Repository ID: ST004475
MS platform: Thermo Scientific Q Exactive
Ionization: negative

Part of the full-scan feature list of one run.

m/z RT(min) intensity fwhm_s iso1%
253.005 7.47 4.0e4 21 -
231.023 7.48 2.2e5 9 -
315.081 7.48 1.5e5 9 14
123.947 7.48 1.3e5 13 -
359.045 7.48 1.0e5 11 -
125.945 7.48 9.9e4 19 -
147.043 7.48 5.0e4 11 -
141.071 7.49 3.7e5 15 -
228.049 7.49 2.5e5 15 9
337.063 7.49 1.1e5 9 17
519.075 7.50 4.9e4 14 -
169.031 7.51 4.2e4 10 -
475.111 7.51 3.9e4 13 -
275.114 7.51 3.5e4 78 -
100.040 7.51 3.5e4 12 -
151.051 7.51 3.2e4 57 -
103.040 7.52 1.7e5 36 -
148.050 7.52 1.2e5 10 -
144.030 7.52 4.5e4 14 -
244.014 7.52 3.2e4 14 -
273.992 7.53 4.0e4 22 -
105.046 7.53 3.1e4 132 -
132.965 7.54 3.4e5 4 -
497.093 7.55 5.6e4 13 -
333.156 7.57 3.3e4 140 -
173.057 7.60 5.6e4 11 -
98.056 7.60 5.3e4 12 -
325.184 7.61 1.1e5 124 -
432.043 7.61 6.0e4 18 -
217.992 7.61 5.5e4 14 -
635.142 7.61 4.0e4 8 -
115.043 7.61 3.6e4 7 -
330.054 7.61 3.4e4 15 -
366.990 7.61 3.1e4 37 -
72.993 7.62 1.4e5 20 -
321.087 7.62 1.4e5 23 -
236.988 7.62 7.5e4 11 -
279.035 7.62 6.7e4 12 -
304.061 7.62 5.7e4 19 -
413.170 7.62 4.1e4 21 -
344.032 7.62 3.6e4 15 -
288.066 7.62 3.3e4 12 -
159.011 7.63 1.1e5 11 -
307.073 7.63 6.1e4 8 -
125.950 7.63 3.4e4 28 -
657.124 7.63 3.2e4 9 -
272.089 7.64 1.5e5 15 -
403.556 7.64 5.5e4 6 -
307.076 7.64 4.8e4 12 -
679.106 7.64 3.4e4 11 -
71.014 7.65 2.8e5 18 -
410.062 7.65 7.5e4 20 25
181.135 7.66 4.9e4 108 -
297.243 7.66 4.5e4 117 -
350.040 7.67 1.7e5 20 12
329.062 7.67 7.8e4 18 -
105.961 7.67 4.5e4 151 -
114.964 7.67 3.9e4 17 -
120.987 7.67 3.2e4 125 -
184.098 7.68 4.5e4 153 -
141.071 7.69 2.8e5 3 -
100.004 7.69 7.7e4 54 -
95.952 7.70 9.6e4 23 -
306.040 7.70 3.5e4 13 -
133.063 7.71 3.0e5 3 -
79.957 7.72 1.1e5 43 -
372.022 7.72 4.8e4 21 -
111.947 7.73 4.7e4 24 -
133.064 7.75 2.5e5 4 -
305.907 7.75 3.5e4 7 -
410.563 7.76 3.3e4 12 -
247.971 7.77 5.0e4 23 -
132.965 7.78 2.9e5 4 -
124.984 7.78 3.9e4 94 -
236.015 7.78 3.4e4 17 -
88.040 7.80 1.1e5 38 -
141.070 7.82 3.6e5 3 -
267.066 7.84 3.2e4 6 -
140.963 7.85 3.5e5 10 -
125.855 7.85 7.5e4 28 -
141.071 7.87 3.4e5 15 -
101.981 7.89 3.8e4 49 -
140.964 7.92 2.7e5 3 -
123.989 7.93 5.7e4 97 -
142.051 7.94 4.5e4 43 -
182.043 7.95 4.0e4 14 -
160.061 7.96 3.7e5 15 7
132.965 7.96 9.9e4 16 -
112.041 7.97 1.1e5 49 -
145.971 7.99 3.2e4 49 -
141.070 8.01 8.1e4 3 -
96.929 8.01 3.4e4 21 -
140.964 8.02 3.0e5 8 -
83.049 8.02 5.0e4 16 -
96.930 8.02 3.1e4 11 -
394.135 8.04 3.2e4 8 -
123.947 8.05 1.1e5 13 -
125.945 8.05 7.9e4 14 -
141.070 8.06 3.5e5 6 -
140.963 8.07 3.4e5 8 -
204.971 8.09 1.4e5 46 -
242.176 8.13 7.4e4 135 -
293.176 8.14 7.6e4 188 -
123.858 8.17 1.2e5 4 -
270.942 8.17 5.3e4 46 -
248.973 8.18 3.2e4 74 -
188.939 8.18 3.1e4 17 -
140.963 8.19 3.8e5 8 -
83.001 8.19 5.6e4 31 -
217.108 8.21 4.0e4 25 -
310.935 8.21 3.3e4 40 -
606.074 8.22 1.6e5 8 21
286.974 8.22 6.2e4 45 -
219.562 8.22 4.7e4 6 -
291.145 8.22 4.4e4 58 -
122.025 8.24 7.2e4 52 -
382.550 8.25 2.6e5 7 26
122.033 8.25 1.9e5 135 -
302.533 8.25 7.4e4 8 -
83.049 8.25 6.1e4 21 -
140.962 8.26 1.7e5 2 -
84.028 8.26 1.4e5 193 -
123.946 8.26 1.2e5 10 -
125.945 8.26 9.7e4 10 -
243.027 8.27 4.3e4 10 -
404.058 8.27 3.8e4 7 -
259.119 8.28 1.2e5 165 -
206.058 8.28 7.0e4 5 -
413.124 8.28 6.9e4 6 -
228.799 8.29 4.4e4 50 -
403.556 8.31 1.4e5 6 -
83.001 8.31 5.8e4 10 -
132.966 8.31 5.0e4 11 -
191.092 8.31 3.3e4 64 -
120.987 8.31 3.1e4 78 -
173.956 8.32 3.4e5 73 -
123.858 8.32 1.2e5 7 -
304.115 8.32 9.7e4 7 -
125.855 8.32 9.4e4 13 -
245.103 8.32 5.4e4 108 -
140.964 8.33 3.8e5 8 6
134.866 8.34 2.5e5 71 -
335.065 8.35 5.4e4 9 -
283.029 8.35 3.9e4 42 -
221.800 8.36 3.6e5 51 -
141.070 8.36 1.4e5 5 -
123.858 8.36 1.2e5 3 -
203.067 8.36 3.2e4 9 -
172.961 8.37 3.4e4 72 -
141.071 8.38 3.7e5 3 -
156.912 8.38 4.3e4 51 -
276.931 8.38 3.8e4 13 -
182.922 8.39 7.2e4 17 -
83.049 8.39 5.3e4 7 -
133.064 8.39 4.0e4 12 -
140.963 8.40 3.7e5 2 -
98.964 8.40 9.5e4 5 -
97.960 8.40 7.7e4 7 -
176.817 8.40 5.0e4 30 -
336.859 8.40 3.7e4 4 -
200.945 8.41 2.9e5 9 -
178.963 8.41 2.2e5 7 -
216.909 8.41 1.6e5 5 -
118.942 8.41 1.3e5 7 -
136.862 8.41 1.0e5 48 -
194.928 8.41 9.1e4 5 -
238.891 8.41 8.0e4 5 -
178.815 8.41 5.0e4 37 -
240.938 8.41 4.2e4 8 -
181.938 8.41 3.7e4 8 -
342.876 8.41 3.6e4 5 -
247.843 8.42 1.1e5 47 -
260.873 8.42 9.9e4 5 -
224.803 8.43 3.0e5 61 -
226.801 8.43 1.4e5 48 -
245.845 8.43 1.1e5 45 -
282.948 8.43 1.1e5 10 -
159.887 8.43 5.6e4 12 -
215.838 8.44 3.7e5 158 -
136.863 8.44 3.1e5 59 -
225.796 8.44 1.9e5 52 -
231.087 8.44 6.9e4 109 -
227.794 8.44 4.5e4 46 -
322.941 8.44 3.6e4 12 -
247.119 8.44 3.3e4 47 -
78.959 8.45 1.6e5 15 -
123.946 8.45 1.1e5 8 -
125.945 8.45 8.7e4 8 -
138.860 8.45 5.5e4 44 -
141.070 8.47 3.8e5 4 -
123.947 8.47 1.2e5 9 -
125.945 8.47 9.3e4 18 -
299.006 8.48 9.4e4 52 -
189.052 8.48 4.8e4 7 -
110.985 8.49 2.2e5 12 -
179.038 8.49 2.1e5 8 -
123.858 8.49 1.1e5 4 -
125.855 8.49 9.2e4 4 -
140.964 8.50 3.7e5 3 5
202.026 8.50 8.1e4 60 -
